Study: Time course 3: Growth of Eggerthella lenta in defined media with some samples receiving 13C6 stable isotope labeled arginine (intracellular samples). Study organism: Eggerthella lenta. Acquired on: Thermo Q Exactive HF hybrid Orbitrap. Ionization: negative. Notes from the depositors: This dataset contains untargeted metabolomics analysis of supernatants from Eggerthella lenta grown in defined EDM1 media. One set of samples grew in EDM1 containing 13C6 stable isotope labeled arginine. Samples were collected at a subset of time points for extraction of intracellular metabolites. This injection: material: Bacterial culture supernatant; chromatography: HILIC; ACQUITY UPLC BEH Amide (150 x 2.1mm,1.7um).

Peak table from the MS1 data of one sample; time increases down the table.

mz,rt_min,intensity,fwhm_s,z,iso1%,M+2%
164.898,6.94,5.2e4,23,-,-,-
212.911,6.94,3.0e4,18,-,-,-
255.791,6.94,2.9e4,10,-,-,-
309.857,6.94,1.7e4,29,-,-,-
303.802,6.94,1.6e4,25,-,-,-
328.831,6.94,1.3e4,10,-,-,-
256.894,6.94,1.0e4,19,-,-,-
144.893,6.95,5.9e4,5,-,-,-
91.020,6.95,5.2e4,21,-,-,-
144.917,6.95,4.5e4,4,-,-,-
231.871,6.95,3.1e4,28,-,-,-
116.907,6.95,3.0e4,3,-,-,-
156.866,6.95,2.3e4,16,-,-,-
134.924,6.95,2.3e4,6,-,-,-
189.862,6.95,1.7e4,18,-,-,-
144.912,6.95,1.5e4,6,-,-,-
116.273,6.95,1.5e4,14,-,-,-
373.808,6.95,1.4e4,6,-,-,-
299.820,6.95,9.8e3,4,-,-,-
63.957,6.95,9.3e3,4,-,-,-
116.952,6.96,4.7e4,15,-,-,-
388.842,6.96,4.4e4,29,-,-,-
335.912,6.96,1.6e4,12,-,-,-
147.947,6.96,1.4e4,27,-,-,-
176.859,6.96,1.3e4,11,-,-,-
190.923,6.96,1.3e4,12,-,-,-
173.968,6.96,1.3e4,25,-,-,-
302.805,6.96,1.1e4,9,-,-,-
210.821,6.96,1.1e4,8,-,-,-
330.808,6.96,9.0e3,7,-,-,-
138.890,6.97,2.4e4,23,-,-,-
90.988,6.99,4.0e4,5,-,-,-
208.825,6.99,2.5e4,16,-,-,-
136.894,6.99,2.3e4,5,-,-,-
98.949,6.99,1.7e4,24,-,-,-
385.874,6.99,1.5e4,11,-,-,-
257.811,6.99,1.4e4,4,-,-,-
342.837,6.99,1.4e4,9,-,-,-
233.155,6.99,1.3e4,11,-,-,-
124.894,6.99,1.3e4,6,-,-,-
105.019,6.99,1.2e4,22,-,-,-
220.873,6.99,1.2e4,14,-,-,-
115.935,6.99,8.0e3,4,-,-,-
90.934,7.01,4.7e4,46,-,-,-
115.929,7.01,3.2e4,5,-,-,-
340.858,7.01,1.9e4,37,-,-,-
176.895,7.01,1.4e4,12,-,-,-
182.919,7.01,1.3e4,15,-,-,-
302.899,7.01,1.1e4,6,-,-,-
344.851,7.01,7.5e3,6,-,-,-
179.902,7.02,1.3e4,6,-,-,-
198.874,7.03,1.2e4,16,-,-,-
92.920,7.03,1.1e4,11,-,-,-
336.891,7.05,3.4e4,34,-,-,-
209.919,7.05,2.6e4,26,-,-,-
186.865,7.05,1.1e4,8,-,-,-
190.934,7.05,1.1e4,5,-,-,-
148.919,7.06,4.1e4,43,-,-,-
172.977,7.06,2.6e4,12,-,-,-
390.838,7.06,1.8e4,38,-,-,-
89.926,7.06,1.4e4,15,-,-,-
384.847,7.06,1.3e4,11,-,-,-
163.913,7.06,1.1e4,13,-,-,-
147.941,7.06,7.2e3,3,-,-,-
198.851,7.07,2.5e4,17,-,-,-
124.955,7.07,1.6e4,32,-,-,-
148.939,7.07,1.6e4,50,-,-,-
194.924,7.08,4.7e4,52,-,-,-
96.970,7.08,3.3e4,47,-,-,-
307.896,7.08,2.0e4,40,-,-,-
265.956,7.08,1.4e4,13,-,-,-
228.905,7.08,1.3e4,25,-,-,-
387.833,7.08,1.3e4,9,-,-,-
158.046,7.08,1.2e4,15,-,-,-
221.903,7.08,1.1e4,16,-,-,-
168.030,7.08,1.0e4,14,-,-,-
194.856,7.09,7.1e4,21,-,-,-
372.808,7.09,4.9e4,44,-,-,-
92.929,7.09,1.9e4,26,-,-,-
156.030,7.09,1.7e4,92,-,-,-
137.024,7.09,1.5e4,17,-,-,-
114.056,7.09,1.3e4,28,-,-,-
211.915,7.09,1.2e4,15,-,-,-
359.928,7.09,9.8e3,6,-,-,-
315.938,7.09,9.8e3,16,-,-,-
141.868,7.09,8.9e3,5,-,-,-
187.861,7.10,6.9e4,13,-,-,-
196.853,7.10,6.2e4,20,-,-,-
233.930,7.10,4.7e4,56,-,-,-
277.877,7.10,4.1e4,40,-,-,-
178.903,7.10,4.0e4,55,-,-,-
172.831,7.10,2.4e4,13,-,-,-
349.867,7.10,2.2e4,14,-,-,-
221.875,7.10,1.8e4,18,-,-,-
339.839,7.10,1.7e4,6,-,-,-
368.858,7.10,1.6e4,17,-,-,-
163.929,7.10,1.4e4,18,-,-,-
356.831,7.10,1.1e4,9,-,-,-
98.972,7.10,1.1e4,9,-,-,-
236.870,7.10,1.0e4,4,-,-,-
159.893,7.10,1.0e4,6,-,-,-
338.859,7.12,3.5e4,41,-,-,-
188.942,7.12,3.3e4,5,-,-,-
190.889,7.12,2.6e4,33,-,-,-
184.890,7.12,1.6e4,35,-,-,-
292.870,7.12,1.6e4,12,-,-,-
239.871,7.12,1.5e4,9,-,-,-
220.845,7.12,1.4e4,8,-,-,-
84.009,7.12,1.4e4,12,-,-,-
223.873,7.12,1.4e4,18,-,-,-
138.860,7.12,1.3e4,11,-,-,-
222.842,7.12,1.2e4,6,-,-,-
227.895,7.12,1.1e4,4,-,-,-
330.807,7.12,9.4e3,5,-,-,-
173.970,7.12,9.0e3,9,-,-,-
189.858,7.13,4.6e4,9,-,-,-
159.887,7.13,2.8e4,18,-,-,-
122.976,7.13,2.4e4,20,-,-,-
158.939,7.13,2.1e4,18,-,-,-
193.070,7.13,1.8e4,4,-,-,-
175.909,7.13,1.7e4,25,-,-,-
87.925,7.13,1.7e4,8,-,-,-
63.993,7.13,1.6e4,7,-,-,-
338.841,7.13,1.2e4,3,-,-,-
161.885,7.13,1.1e4,17,-,-,-
147.940,7.13,9.3e3,11,-,-,-
128.063,7.16,1.5e4,14,-,-,-
143.054,7.16,1.3e4,14,-,-,-
195.855,7.16,1.3e4,17,-,-,-
116.273,7.16,1.1e4,7,-,-,-
115.570,7.16,9.9e3,7,-,-,-
100.953,7.17,7.0e4,6,-,-,-
144.957,7.17,5.4e4,11,-,-,-
337.888,7.17,2.2e4,21,-,-,-
157.931,7.17,1.8e4,24,-,-,-
179.901,7.17,9.3e3,22,-,-,-
90.988,7.19,4.3e4,5,-,-,-
174.930,7.19,2.0e4,31,-,-,-
237.871,7.19,2.0e4,5,-,-,-
186.934,7.19,1.9e4,10,-,-,-
197.852,7.19,1.7e4,25,-,-,-
116.898,7.19,1.6e4,4,-,-,-
242.883,7.19,1.1e4,9,-,-,-
326.831,7.19,9.3e3,6,-,-,-
206.906,7.20,4.2e4,13,-,-,-
233.936,7.20,2.7e4,16,-,-,-
273.884,7.20,1.3e4,13,-,-,-
240.903,7.20,1.2e4,14,-,-,-
316.779,7.20,1.2e4,4,-,-,-
117.932,7.20,1.1e4,8,-,-,-
337.797,7.20,1.1e4,11,-,-,-
192.890,7.20,9.0e3,9,-,-,-
143.035,7.20,8.1e3,6,-,-,-
289.886,7.21,5.0e4,50,-,-,-
116.932,7.21,2.8e4,6,-,-,-
408.824,7.21,1.7e4,25,-,-,-
216.876,7.21,1.6e4,11,-,-,-
185.947,7.21,1.3e4,13,-,-,-
404.847,7.21,1.1e4,7,-,-,-
116.013,7.21,9.2e3,8,-,-,-
112.040,7.22,1.3e4,6,-,-,-
196.922,7.22,7.9e3,6,-,-,-
296.829,7.24,1.1e4,13,-,-,-
387.834,7.24,9.4e3,6,-,-,-
328.830,7.25,1.1e4,6,-,-,-
194.955,7.25,1.1e4,7,-,-,-
101.924,7.27,1.9e4,16,-,-,-
340.796,7.27,1.7e4,23,-,-,-
334.892,7.27,1.6e4,22,-,-,-
175.888,7.27,1.4e4,20,-,-,-
196.910,7.27,1.3e4,36,-,-,-
173.968,7.27,1.3e4,20,-,-,-
116.951,7.28,5.6e4,14,-,-,-
221.914,7.28,1.4e4,16,-,-,-
145.955,7.28,1.0e4,8,-,-,-
198.865,7.29,3.1e4,24,-,-,-
83.931,7.29,2.4e4,16,-,-,-
119.924,7.29,2.1e4,13,-,-,-
84.939,7.29,1.9e4,22,-,-,-
406.847,7.29,1.6e4,12,-,-,-
162.914,7.29,1.5e4,19,-,-,-
242.855,7.29,1.4e4,12,-,-,-
352.854,7.29,1.4e4,11,-,-,-
235.820,7.29,1.4e4,21,-,-,-
128.929,7.30,2.8e4,22,-,-,-
138.907,7.30,1.4e4,21,-,-,-
339.828,7.30,1.3e4,21,-,-,-
192.933,7.30,9.5e3,8,-,-,-
219.833,7.30,9.5e3,7,-,-,-
197.910,7.32,1.4e4,36,-,-,-
222.842,7.32,1.2e4,9,-,-,-
237.908,7.32,1.0e4,10,-,-,-
100.927,7.32,5.6e4,5,-,-,-
196.903,7.32,3.5e4,31,-,-,-
256.847,7.32,3.3e4,29,-,-,-
147.927,7.32,2.9e4,19,-,-,-
101.915,7.32,1.4e4,19,-,-,-
257.857,7.32,1.3e4,15,-,-,-
334.798,7.32,1.3e4,16,-,-,-
103.023,7.32,9.9e3,6,-,-,-
